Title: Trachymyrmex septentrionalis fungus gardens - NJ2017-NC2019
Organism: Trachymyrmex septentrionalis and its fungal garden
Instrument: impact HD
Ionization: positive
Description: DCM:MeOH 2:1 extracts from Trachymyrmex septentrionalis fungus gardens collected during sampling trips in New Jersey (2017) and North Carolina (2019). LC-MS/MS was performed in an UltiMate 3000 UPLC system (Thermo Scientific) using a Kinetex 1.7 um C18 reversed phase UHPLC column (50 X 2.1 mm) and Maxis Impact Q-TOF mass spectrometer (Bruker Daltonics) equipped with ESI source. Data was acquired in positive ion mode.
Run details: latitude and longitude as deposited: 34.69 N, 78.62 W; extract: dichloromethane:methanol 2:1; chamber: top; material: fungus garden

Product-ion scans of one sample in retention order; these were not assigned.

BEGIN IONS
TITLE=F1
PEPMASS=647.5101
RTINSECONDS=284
95.0567 8
109.0739 10
159.0962 6
165.1070 6
223.1538 6
243.1949 7
261.2077 33
279.2188 100
280.2231 20
297.2302 31
318.2918 7
335.2065 8
337.0969 8
349.1899 7
END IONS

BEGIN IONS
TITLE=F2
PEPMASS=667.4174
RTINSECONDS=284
109.0733 23
147.0944 24
159.0937 28
163.0181 91
173.1125 29
335.2094 32
337.0946 30
337.2273 24
351.2033 29
365.2596 100
366.2640 28
455.3482 40
487.3724 63
667.4188 86
END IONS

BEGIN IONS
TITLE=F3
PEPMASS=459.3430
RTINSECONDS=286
109.0733 23
121.0747 33
133.0768 28
135.0932 35
145.0783 21
147.0936 37
159.0926 30
161.1103 21
215.1271 25
287.1877 21
399.3195 90
400.3224 35
401.2998 100
402.3026 30
END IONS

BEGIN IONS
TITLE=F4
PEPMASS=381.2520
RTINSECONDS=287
221.1005 5
261.1329 9
321.1725 7
339.1840 4
379.1953 5
381.2520 100
END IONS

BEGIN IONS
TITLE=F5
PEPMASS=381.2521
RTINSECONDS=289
105.0383 4
109.0733 4
135.0931 8
145.0779 4
261.1354 5
262.1385 5
276.1566 4
321.1733 12
339.1830 6
381.2503 100
END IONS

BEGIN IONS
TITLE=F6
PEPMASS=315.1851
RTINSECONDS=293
131.0615 7
145.0413 8
147.0572 8
157.0433 7
171.0605 14
173.0769 4
187.0928 100
188.0959 12
199.0938 15
209.1150 6
213.1106 15
227.1274 8
269.1758 4
315.1861 11
END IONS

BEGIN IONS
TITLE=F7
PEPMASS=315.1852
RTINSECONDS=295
131.0606 7
145.0422 10
147.0572 8
157.0431 8
171.0604 15
173.0759 5
187.0928 100
188.0964 15
199.0932 15
209.1154 6
213.1103 16
227.1268 6
269.1768 4
315.1853 11
END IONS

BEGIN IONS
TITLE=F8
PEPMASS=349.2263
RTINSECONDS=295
105.0406 4
121.0748 10
135.0926 5
145.0812 4
147.0939 5
184.0549 7
287.1874 4
347.2147 4
349.2275 100
END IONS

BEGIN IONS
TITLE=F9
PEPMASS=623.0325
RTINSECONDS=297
289.9311 6
331.9443 10
351.9508 7
393.9631 19
413.9720 10
415.9668 13
455.9828 15
457.9793 5
475.9899 18
477.9853 31
540.0038 83
541.0067 10
558.0148 25
623.0320 100
END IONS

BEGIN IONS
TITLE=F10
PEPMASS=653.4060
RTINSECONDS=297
123.0912 16
175.1279 17
199.1301 16
201.1457 36
205.1411 13
217.1423 16
239.2210 22
313.2641 23
397.3042 16
437.3357 26
455.3484 59
456.3502 15
473.3585 100
474.3603 29
END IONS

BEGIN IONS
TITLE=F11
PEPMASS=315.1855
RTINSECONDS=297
93.0399 19
109.0738 57
121.0768 25
145.0797 30
147.0949 19
149.0733 31
173.1123 18
187.0923 81
189.1093 29
197.1167 21
215.1246 24
243.1959 20
253.1805 25
271.1935 100
END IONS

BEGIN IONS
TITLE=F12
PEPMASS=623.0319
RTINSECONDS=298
269.9250 5
289.9333 7
331.9445 10
351.9516 9
393.9651 19
413.9707 12
415.9670 13
455.9829 16
475.9897 19
477.9857 35
540.0038 87
541.0097 11
558.0155 28
623.0319 100
END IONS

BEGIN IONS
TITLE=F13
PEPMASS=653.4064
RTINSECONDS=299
145.0787 20
149.1103 20
159.0952 25
173.1112 32
175.1276 22
187.1301 27
189.1449 22
199.1308 25
201.1460 75
437.3371 46
455.3471 100
456.3503 29
473.3589 77
474.3631 21
END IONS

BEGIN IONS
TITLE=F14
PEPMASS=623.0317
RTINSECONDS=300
269.9249 5
289.9317 7
331.9443 10
351.9503 7
393.9655 17
413.9707 12
415.9669 12
455.9840 19
475.9898 21
477.9863 31
540.0038 87
541.0051 9
558.0137 30
623.0315 100
END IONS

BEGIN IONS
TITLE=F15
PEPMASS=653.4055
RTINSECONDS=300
121.0743 30
149.1110 29
159.0954 29
163.0179 33
173.1123 30
175.1274 36
199.1297 29
201.1467 77
205.1393 32
319.2144 30
437.3342 58
455.3482 100
456.3551 31
473.3586 69
END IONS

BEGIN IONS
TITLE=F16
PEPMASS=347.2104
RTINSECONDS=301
95.0581 8
221.0990 84
235.1165 26
345.1924 5
347.2102 100
END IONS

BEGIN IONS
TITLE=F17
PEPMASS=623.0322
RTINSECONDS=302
289.9312 7
331.9445 10
351.9492 7
393.9645 19
413.9714 11
415.9662 10
455.9828 14
457.9799 5
475.9890 17
477.9851 31
540.0043 77
541.0053 9
558.0148 27
623.0319 100
END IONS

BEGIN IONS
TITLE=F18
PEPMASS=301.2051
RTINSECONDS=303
105.0414 29
109.0734 47
123.0909 70
133.0774 51
145.0781 41
147.0946 100
157.0810 24
159.0949 27
173.1121 27
185.1137 26
199.1307 42
241.1804 43
255.1969 53
301.2046 43
END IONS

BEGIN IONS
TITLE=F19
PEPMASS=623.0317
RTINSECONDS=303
289.9311 5
331.9437 9
351.9524 7
393.9637 19
413.9710 12
415.9673 11
455.9822 15
457.9789 6
475.9889 17
477.9848 32
540.0042 81
541.0060 9
558.0145 26
623.0324 100
END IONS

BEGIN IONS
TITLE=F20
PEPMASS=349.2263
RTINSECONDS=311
93.0407 5
195.0796 8
329.1831 7
347.2272 5
347.2496 6
349.2267 100
END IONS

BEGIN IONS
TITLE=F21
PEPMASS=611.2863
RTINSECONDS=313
317.1990 36
318.2022 8
319.2130 3
465.2246 8
466.2267 4
494.2660 5
538.2559 24
539.2601 11
551.2592 5
565.2781 7
567.2963 33
568.3004 14
609.2668 5
611.2867 100
END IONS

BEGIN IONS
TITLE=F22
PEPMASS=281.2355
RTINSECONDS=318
81.0386 50
91.0246 35
93.0408 34
95.0567 100
97.0721 33
107.0582 44
109.0738 54
119.0598 51
121.0749 34
123.0910 32
133.0777 53
135.0929 36
147.0936 34
149.0011 53
END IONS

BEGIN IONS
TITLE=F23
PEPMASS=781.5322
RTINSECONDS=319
133.0612 1
184.0533 2
207.0842 1
313.2628 1
321.2299 3
337.2280 1
465.2914 2
466.3006 1
469.3277 2
481.2942 1
481.3134 1
483.3024 4
484.3093 2
781.5322 100
END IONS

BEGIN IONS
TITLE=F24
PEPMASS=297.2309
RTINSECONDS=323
81.0386 14
83.0549 5
93.0402 10
95.0563 29
107.0579 9
109.0741 18
121.0759 8
135.0922 11
141.1030 5
153.1046 12
169.1381 28
183.1187 100
184.1220 9
251.2227 11
END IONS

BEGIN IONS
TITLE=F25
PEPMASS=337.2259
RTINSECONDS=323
95.0567 8
105.0435 7
123.0894 7
135.0917 8
140.0840 13
142.1364 11
207.0819 100
208.0852 12
261.2068 9
278.2359 20
296.2474 60
297.2501 10
335.1836 18
335.2495 7
END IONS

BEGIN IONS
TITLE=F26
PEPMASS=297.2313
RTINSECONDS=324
81.0384 18
83.0544 9
93.0407 14
95.0570 31
97.0355 6
107.0574 12
109.0736 14
121.0748 11
135.0928 18
153.1049 29
169.1381 28
183.1188 100
184.1211 9
251.2220 14
END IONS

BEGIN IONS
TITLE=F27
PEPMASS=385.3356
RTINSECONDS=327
83.0552 8
95.0558 12
97.0354 9
97.0728 11
101.0418 8
109.0740 9
268.2870 100
269.2901 18
282.3031 9
292.2877 34
293.2838 8
310.3000 56
311.2976 25
385.3362 24
END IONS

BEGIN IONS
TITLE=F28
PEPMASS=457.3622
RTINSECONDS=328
95.0561 12
109.0742 12
119.0602 15
133.0770 13
135.0928 20
175.1280 17
189.1455 17
191.1608 16
201.1473 12
203.1612 12
207.1576 16
303.2214 15
455.3483 18
457.3624 100
END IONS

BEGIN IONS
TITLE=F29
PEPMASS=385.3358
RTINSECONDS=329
95.0564 10
97.0356 12
97.0722 12
103.0222 10
109.0733 9
149.1095 9
268.2871 100
269.2903 17
282.3036 7
292.2886 31
293.2765 7
310.2999 60
311.2989 25
385.3339 17
END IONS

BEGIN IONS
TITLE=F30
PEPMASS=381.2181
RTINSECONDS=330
81.0404 12
85.0082 8
95.9887 12
97.0364 11
107.0594 11
109.0736 16
209.0958 29
235.1155 11
265.1280 12
268.2866 100
282.3034 9
292.2876 34
310.2997 59
311.2957 9
END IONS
